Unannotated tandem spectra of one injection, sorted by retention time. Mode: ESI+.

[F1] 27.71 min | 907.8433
Ion m/z	rel. int.
308.2947	100
325.3212	44
307.3106	41
589.5663	30

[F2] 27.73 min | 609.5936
Ion m/z	rel. int.
310.3101	100
308.2945	92
307.3105	29
325.3210	28
309.3262	28
327.3368	26
591.5826	10

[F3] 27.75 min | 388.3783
Ion m/z	rel. int.
116.9682	100
195.0361	71
89.0603	56
133.0860	44
92.1114	5
152.9896	5
177.1123	5
321.1873	4
105.0704	4
134.9792	3

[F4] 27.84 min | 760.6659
Ion m/z	rel. int.
184.0733	100
226.9508	95
216.9223	75
384.3255	54
158.9638	38
401.3506	35
90.9771	24
352.8954	20
167.0549	8
536.1447	8

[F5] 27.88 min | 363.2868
Ion m/z	rel. int.
90.9772	100
363.2867	47
158.9640	43
226.9517	5

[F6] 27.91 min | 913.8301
Ion m/z	rel. int.
913.8325	100
629.5596	59
613.5635	31
783.6077	12
226.9526	5
487.3779	2
92.1122	2

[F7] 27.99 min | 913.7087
Ion m/z	rel. int.
629.5590	100
613.5623	61
783.6121	43
487.3776	15
669.5095	14
559.3985	10
799.6053	10
515.3702	10
461.2869	10
531.3647	9

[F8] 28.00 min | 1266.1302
Ion m/z	rel. int.
384.3261	100
401.3530	47
105.0700	22
665.5963	20
117.0697	10
92.1122	7
109.1008	5
570.0687	4
610.9576	4
224.0502	4

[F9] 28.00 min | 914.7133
Ion m/z	rel. int.
630.5624	100
614.5699	64
784.6145	64
629.5621	54
613.5612	22
515.3705	13
488.3769	12
670.5055	12
800.6068	10
81.0706	9

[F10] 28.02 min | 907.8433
Ion m/z	rel. int.
308.2946	100
325.3212	45
307.3106	42
589.5657	34
226.9505	3

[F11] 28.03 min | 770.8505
Ion m/z	rel. int.
226.9512	100
158.9640	33
90.9772	28
362.9238	12

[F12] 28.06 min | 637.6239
Ion m/z	rel. int.
338.3413	100
355.3673	84
308.2940	78
381.3839	72
619.6123	63
100.1126	60
337.3579	27
325.3210	23
307.3107	21
310.3104	17

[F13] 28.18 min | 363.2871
Ion m/z	rel. int.
90.9772	100
158.9640	45
363.2867	42
226.9513	5

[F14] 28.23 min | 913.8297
Ion m/z	rel. int.
913.8293	100
629.5585	55
613.5649	34
783.6122	18
487.3758	12
799.6013	7
515.3721	7
669.5063	7
597.4854	7
739.5827	6

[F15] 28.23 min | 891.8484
Ion m/z	rel. int.
308.2947	100
325.3212	42
307.3112	38
310.3105	27
589.5667	15
327.3371	12
309.3261	11
591.5825	9

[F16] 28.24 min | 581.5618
Ion m/z	rel. int.
282.2788	100
308.2944	91
307.3105	29
325.3216	27
299.3059	27
281.2949	25
563.5516	9

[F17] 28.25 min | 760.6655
Ion m/z	rel. int.
226.9511	100
184.0730	79
216.9229	56
384.3263	41
401.3530	30
158.9644	29
90.9773	26
352.8962	10
299.0618	9
420.8846	6

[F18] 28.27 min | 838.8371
Ion m/z	rel. int.
226.9513	100
158.9642	23
362.9256	20
90.9770	15
430.9125	8
294.9384	5

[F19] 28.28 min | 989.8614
Ion m/z	rel. int.
989.8601	100
705.5900	52
689.5967	38

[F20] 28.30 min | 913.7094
Ion m/z	rel. int.
629.5588	100
613.5627	55
783.6114	38
597.4836	14
669.5079	13
487.3777	9
739.5854	9
531.3663	9
515.3708	5
92.1042	5

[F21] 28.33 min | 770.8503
Ion m/z	rel. int.
226.9512	100
158.9641	33
90.9772	19
362.9264	11

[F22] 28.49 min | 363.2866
Ion m/z	rel. int.
90.9772	100
158.9640	44
363.2866	42
226.9507	5

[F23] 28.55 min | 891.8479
Ion m/z	rel. int.
308.2943	100
307.3103	37
325.3214	37
310.3099	30
589.5668	13
327.3362	11
591.5821	11
309.3272	9

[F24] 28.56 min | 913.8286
Ion m/z	rel. int.
913.8298	100
629.5592	56
613.5624	34
783.6109	23
487.3741	14
669.5052	12
597.4851	8
559.3964	7
575.5057	6
799.6105	6

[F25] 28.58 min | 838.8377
Ion m/z	rel. int.
226.9513	100
158.9639	29
362.9261	20
90.9771	16
294.9386	8
430.9141	7
551.5013	7
565.4825	3

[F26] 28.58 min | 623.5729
Ion m/z	rel. int.
308.2945	100
324.2896	78
323.3055	48
325.3209	31
307.3101	28
341.3151	21
605.5607	19
306.2789	18
587.5485	9
305.2938	6

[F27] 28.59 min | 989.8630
Ion m/z	rel. int.
989.8604	100
705.5900	52
689.5947	43
433.6865	2
384.4431	2
495.8573	2
421.7852	2

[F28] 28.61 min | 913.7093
Ion m/z	rel. int.
629.5587	100
613.5646	63
783.6104	28
597.4857	16
487.3764	15
669.5089	14
739.5856	12
629.4622	6
697.5388	6
867.7041	6

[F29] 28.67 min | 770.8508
Ion m/z	rel. int.
226.9512	100
158.9639	36
90.9772	21
362.9252	10

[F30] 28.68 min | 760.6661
Ion m/z	rel. int.
226.9513	100
184.0732	62
216.9228	59
158.9641	41
384.3257	38
401.3517	30
90.9774	27
80.9486	10
352.8977	9
225.0420	9

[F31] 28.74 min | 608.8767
Ion m/z	rel. int.
308.2940	100
310.3102	93
200.9521	38
325.3217	27
307.3108	27
327.3367	24
309.3265	22
309.2968	14
591.5822	10
326.3247	5

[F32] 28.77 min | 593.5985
Ion m/z	rel. int.
310.3101	100
309.3262	24
327.3368	15

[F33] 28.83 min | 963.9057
Ion m/z	rel. int.
381.3836	100
645.6287	65
100.1125	33
364.3575	23
663.5441	9
662.5396	6
117.1388	3

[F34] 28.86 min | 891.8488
Ion m/z	rel. int.
308.2945	100
307.3107	38
325.3215	38
310.3104	31
309.3268	13
591.5790	13
589.5628	12
327.3346	10

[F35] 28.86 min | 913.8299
Ion m/z	rel. int.
913.8303	100
629.5587	54
613.5643	35
226.9525	3
92.1045	2
876.5981	2
90.9777	2
513.6109	2
443.7432	2
171.0121	2

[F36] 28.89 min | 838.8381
Ion m/z	rel. int.
226.9511	100
158.9639	28
362.9254	20
90.9771	17
430.9141	6
294.9381	5

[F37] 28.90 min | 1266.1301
Ion m/z	rel. int.
384.3261	100
401.3530	49
665.5953	23
105.0703	11
355.2982	10
131.0853	7
284.9923	6
226.9526	6
632.6044	5
719.4400	5

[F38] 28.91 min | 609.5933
Ion m/z	rel. int.
310.3100	100
308.2945	99
309.3262	33
307.3104	30
325.3210	29
327.3364	27
591.5820	12

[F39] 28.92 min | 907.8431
Ion m/z	rel. int.
308.2946	100
325.3212	44
307.3108	44
589.5670	34

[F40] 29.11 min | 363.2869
Ion m/z	rel. int.
90.9772	100
158.9640	42
363.2864	38
226.9513	4

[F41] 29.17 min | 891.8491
Ion m/z	rel. int.
308.2946	100
325.3209	40
307.3102	39
310.3104	31
823.6807	18
589.5688	17
591.5817	11
327.3363	10
309.3245	10

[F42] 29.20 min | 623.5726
Ion m/z	rel. int.
308.2944	100
324.2898	74
323.3056	39
307.3108	31
325.3214	29
341.3156	21
605.5596	20
306.2783	16
305.2952	8
587.5497	7

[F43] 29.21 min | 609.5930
Ion m/z	rel. int.
310.3101	100
308.2945	94
325.3211	28
309.3262	28
327.3368	27
307.3105	27
591.5814	10

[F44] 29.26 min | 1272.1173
Ion m/z	rel. int.
1272.1169	100
689.5956	88
971.8535	16

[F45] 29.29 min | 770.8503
Ion m/z	rel. int.
226.9513	100
158.9639	37
90.9772	21
362.9258	13
521.4546	5
495.4396	5
493.4211	4
543.4401	4

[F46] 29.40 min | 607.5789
Ion m/z	rel. int.
308.2945	100
307.3105	28
325.3213	27
310.3094	11
324.2905	9
589.5656	5
323.3037	3

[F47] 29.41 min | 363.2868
Ion m/z	rel. int.
90.9772	100
158.9640	41
363.2865	38
226.9510	4

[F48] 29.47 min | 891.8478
Ion m/z	rel. int.
308.2943	100
307.3103	42
325.3211	38
310.3101	30
589.5662	17
327.3370	12
591.5803	11
823.6716	11
309.3260	10

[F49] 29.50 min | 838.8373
Ion m/z	rel. int.
226.9513	100
158.9640	29
362.9256	25
90.9771	18
430.9124	6

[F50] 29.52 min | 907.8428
Ion m/z	rel. int.
308.2946	100
325.3212	43
307.3107	41
589.5667	30
226.9515	4

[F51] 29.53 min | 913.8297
Ion m/z	rel. int.
913.8329	100
629.5579	38
613.5643	26
92.1109	6
226.9518	2
517.8167	2
252.1557	1
111.9110	1

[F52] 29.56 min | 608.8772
Ion m/z	rel. int.
308.2938	100
310.3102	91
200.9521	43
307.3107	32
325.3214	29
309.3268	25
327.3371	24
309.2966	16
591.5809	8
326.3246	5

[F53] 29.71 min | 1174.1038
Ion m/z	rel. int.
308.2947	100
310.3102	97
591.5822	44
309.3263	43
325.3204	43
307.3105	40
327.3362	33
1156.0706	3

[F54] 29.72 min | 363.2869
Ion m/z	rel. int.
90.9772	100
158.9640	46
363.2865	39
226.9518	5

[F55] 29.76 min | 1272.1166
Ion m/z	rel. int.
1272.1174	100
687.5788	70
971.8466	20
987.8439	19
687.6897	3
689.5956	3

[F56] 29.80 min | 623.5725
Ion m/z	rel. int.
308.2943	100
324.2894	75
323.3056	45
307.3104	34
325.3210	28
341.3148	21
605.5587	20
306.2794	19
324.3244	5
305.2951	5

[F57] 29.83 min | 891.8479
Ion m/z	rel. int.
308.2943	100
307.3107	41
325.3210	38
310.3098	31
589.5679	17
591.5802	11
309.3269	11
327.3362	10
308.2588	3

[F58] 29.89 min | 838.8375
Ion m/z	rel. int.
226.9512	100
158.9641	22
362.9266	19
90.9772	17
430.9133	6
584.4716	5

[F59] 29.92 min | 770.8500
Ion m/z	rel. int.
226.9513	100
158.9639	33
90.9772	22
362.9253	12
294.9384	5
85.1018	5

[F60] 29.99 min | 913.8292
Ion m/z	rel. int.
913.8359	100
629.5582	59
613.5633	42
226.9511	3
259.0399	2
840.8489	2
587.5731	2

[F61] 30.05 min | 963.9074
Ion m/z	rel. int.
381.3836	100
645.6291	74
100.1125	41
364.3569	24
663.5460	6
117.1385	3
662.5365	3

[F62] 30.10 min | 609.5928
Ion m/z	rel. int.
310.3100	100
308.2944	99
325.3209	29
309.3261	28
307.3104	27
327.3364	26
591.5810	11

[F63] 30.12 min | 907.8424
Ion m/z	rel. int.
308.2945	100
325.3210	43
307.3106	37
589.5663	30
226.9521	3

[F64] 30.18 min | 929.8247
Ion m/z	rel. int.
929.8264	100
629.5587	83
100.1126	11

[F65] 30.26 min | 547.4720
Ion m/z	rel. int.
95.0861	100
81.0706	96
547.4701	86
83.0863	71
121.1015	69
135.1169	48
97.1016	44
93.0704	34
109.1014	32
123.1168	30

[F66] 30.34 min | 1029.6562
Ion m/z	rel. int.
90.9772	100
158.9641	65
226.9514	20
825.6837	3

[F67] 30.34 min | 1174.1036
Ion m/z	rel. int.
308.2946	100
325.3212	44
307.3107	40
589.5666	32

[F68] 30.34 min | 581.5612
Ion m/z	rel. int.
282.2788	100
308.2945	91
307.3104	28
325.3210	27
299.3055	25
281.2950	24
563.5495	11

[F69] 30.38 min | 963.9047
Ion m/z	rel. int.
381.3833	100
645.6276	79
100.1124	35
364.3566	23
663.5419	6
117.1387	5

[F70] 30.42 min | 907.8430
Ion m/z	rel. int.
308.2945	100
325.3210	42
307.3106	42
589.5666	31

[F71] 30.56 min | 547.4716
Ion m/z	rel. int.
81.0705	100
95.0860	88
83.0862	84
121.1013	82
547.4702	73
135.1168	55
97.1017	54
109.1014	39
93.0704	37
123.1170	33

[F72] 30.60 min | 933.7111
Ion m/z	rel. int.
865.7248	100
597.4843	22
575.5023	16
88.0762	6
90.0919	5
95.0862	4

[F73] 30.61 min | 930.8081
Ion m/z	rel. int.
88.0763	100
630.5612	12
629.5582	6

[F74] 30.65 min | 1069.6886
Ion m/z	rel. int.
90.9772	100
158.9639	64
226.9514	19
865.7265	6

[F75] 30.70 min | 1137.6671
Ion m/z	rel. int.
226.9514	100
158.9641	96
90.9772	91
865.7239	33
597.4833	6
575.5025	3

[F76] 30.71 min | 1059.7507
Ion m/z	rel. int.
865.7242	100
217.0178	62
80.9485	44
597.4827	29
90.9773	17
575.5023	13
216.9230	12
95.0861	4
865.5568	3
592.7573	3

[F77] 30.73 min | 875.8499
Ion m/z	rel. int.
308.2944	100
310.3101	100
325.3210	36
307.3103	36
327.3368	33
309.3260	32
591.5823	19
95.0862	6
195.0353	5
381.3862	5

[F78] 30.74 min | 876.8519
Ion m/z	rel. int.
310.3082	100
308.2922	90
309.2972	56
311.3133	53
307.3102	36
309.3273	31
325.3207	31
327.3373	30
592.5852	21
328.3396	20

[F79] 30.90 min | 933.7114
Ion m/z	rel. int.
865.7246	100
597.4852	22
575.5023	13
88.0764	6
90.0919	5
95.0863	4

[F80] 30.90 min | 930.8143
Ion m/z	rel. int.
88.0763	100
630.5617	22
629.5595	9

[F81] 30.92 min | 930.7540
Ion m/z	rel. int.
88.0763	100
630.5619	25
629.5587	14

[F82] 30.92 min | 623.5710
Ion m/z	rel. int.
308.2944	100
324.2895	73
323.3053	44
307.3099	30
325.3209	28
341.3158	22
605.5607	19
306.2793	18
587.5499	6
305.2955	6

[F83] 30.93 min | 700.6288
Ion m/z	rel. int.
143.0161	100
89.0062	37
115.0215	28
384.3272	18
105.0704	14
385.3312	11
161.0269	7
401.3525	5
417.3457	4
131.0857	4

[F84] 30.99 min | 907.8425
Ion m/z	rel. int.
308.2946	100
325.3212	43
307.3107	40
589.5667	32
839.7049	4

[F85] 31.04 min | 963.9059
Ion m/z	rel. int.
381.3834	100
645.6286	77
100.1125	35
364.3567	23
117.1388	5
663.5422	4

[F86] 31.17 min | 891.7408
Ion m/z	rel. int.
308.2944	100
891.7394	52
325.3210	37
307.3109	36
310.3106	29
589.5680	13
327.3381	13
591.5804	10
309.3261	9
609.4821	7

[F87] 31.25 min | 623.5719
Ion m/z	rel. int.
308.2946	100
324.2899	84
323.3054	47
307.3098	31
325.3207	29
341.3158	26
605.5611	22
306.2791	15
305.2946	8
587.5507	7

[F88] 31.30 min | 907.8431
Ion m/z	rel. int.
308.2946	100
325.3210	43
307.3106	37
589.5662	29
226.9518	3

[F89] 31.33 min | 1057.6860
Ion m/z	rel. int.
90.9772	100
158.9640	68
226.9512	17
853.7234	6

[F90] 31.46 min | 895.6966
Ion m/z	rel. int.
827.7084	100
195.0360	65
116.9682	49
571.4689	9
549.4849	7
545.4570	7
384.3266	5
599.5079	5
523.4704	5
577.5181	4

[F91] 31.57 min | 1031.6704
Ion m/z	rel. int.
90.9772	100
158.9640	68
226.9513	18

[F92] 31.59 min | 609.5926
Ion m/z	rel. int.
310.3100	100
308.2945	96
309.3262	29
307.3104	29
325.3208	28
327.3365	28
591.5811	8

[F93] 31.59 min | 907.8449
Ion m/z	rel. int.
308.2945	100
325.3210	44
307.3105	39
589.5663	31
100.1126	3

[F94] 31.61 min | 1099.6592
Ion m/z	rel. int.
158.9640	100
226.9513	95
90.9772	87
827.7098	18

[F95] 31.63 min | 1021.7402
Ion m/z	rel. int.
827.7083	100
217.0180	99
80.9485	42
571.4694	17
549.4874	16
90.9773	14
216.9224	14
551.5018	5
573.4807	4

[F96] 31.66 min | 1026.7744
Ion m/z	rel. int.
116.9683	100
195.0360	89
196.0388	10
152.9889	8
117.9714	5

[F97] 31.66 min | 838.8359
Ion m/z	rel. int.
226.9514	100
158.9640	26
362.9261	22
90.9773	15
294.9378	7
430.9109	7
95.0862	5
565.5101	4
551.4939	4
81.0707	4

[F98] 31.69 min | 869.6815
Ion m/z	rel. int.
801.6934	100
523.4711	13
545.4532	13
551.5010	8
573.4875	7
95.0862	5
88.0764	3
90.0921	3
90.9774	3
85.1020	3

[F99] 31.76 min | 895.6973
Ion m/z	rel. int.
827.7092	100
195.0360	30
116.9682	23
571.4697	13
549.4882	10
573.4836	6
551.5062	5
95.0859	4
83.0861	3
90.0918	3

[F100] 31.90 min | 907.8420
Ion m/z	rel. int.
308.2946	100
325.3211	42
307.3106	41
589.5664	28
226.9518	3

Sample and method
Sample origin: Homo sapiens
MS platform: Exactive (Thermo Scientific)
Material: hepatoma cells
Extract: chloroform/methanol
Treatment: palmitate
Strain: HepG2
Project: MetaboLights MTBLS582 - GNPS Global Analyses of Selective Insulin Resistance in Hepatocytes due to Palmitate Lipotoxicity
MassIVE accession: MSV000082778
